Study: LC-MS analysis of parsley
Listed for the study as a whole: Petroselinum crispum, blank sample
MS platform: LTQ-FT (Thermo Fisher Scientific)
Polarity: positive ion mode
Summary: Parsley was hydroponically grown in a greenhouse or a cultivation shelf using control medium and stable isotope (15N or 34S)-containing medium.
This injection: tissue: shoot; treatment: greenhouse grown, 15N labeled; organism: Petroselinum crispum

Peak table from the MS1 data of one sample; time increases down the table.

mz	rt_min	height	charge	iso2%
447.2227	40.28	4.0e4	1	-
503.1611	40.28	2.7e4	1	-
783.1619	40.31	5.3e4	1	14
416.2490	40.31	4.0e4	1	-
503.1892	40.31	3.0e4	-	-
650.0462	40.31	2.4e4	-	-
400.2178	40.37	8.9e4	1	-
504.3380	40.37	7.6e4	1	-
238.1528	40.40	4.1e4	-	-
813.2089	40.40	3.2e4	1	-
183.0862	40.40	2.8e4	-	-
158.7711	40.40	2.5e4	-	-
398.2021	40.45	3.6e4	1	-
581.6094	40.45	2.7e4	-	-
526.2195	40.45	2.6e4	-	-
499.2386	40.48	7.3e4	1	-
621.1815	40.48	4.4e4	1	-
651.3388	40.48	4.2e4	1	-
508.2026	40.48	2.8e4	-	-
416.2310	40.52	9.3e4	1	-
409.1291	40.52	6.7e4	1	-
384.2228	40.52	4.8e4	1	-
588.2499	40.52	3.4e4	1	-
627.1558	40.52	3.1e4	1	-
353.1625	40.52	2.8e4	-	-
571.2236	40.55	7.0e4	1	-
733.3076	40.55	4.1e4	1	-
581.6220	40.55	2.9e4	-	-
538.2131	40.55	2.4e4	-	-
404.1188	40.58	2.8e4	-	-
594.3699	40.62	6.8e4	1	-
521.1868	40.62	3.8e4	1	-
433.1705	40.62	3.4e4	1	-
415.2538	40.62	3.2e4	1	-
453.2096	40.62	3.1e4	1	-
503.1906	40.62	2.9e4	1	59
521.2019	40.65	1.1e5	1	5
341.1383	40.65	5.2e4	1	-
413.1078	40.65	3.0e4	1	-
491.2124	40.65	2.8e4	1	-
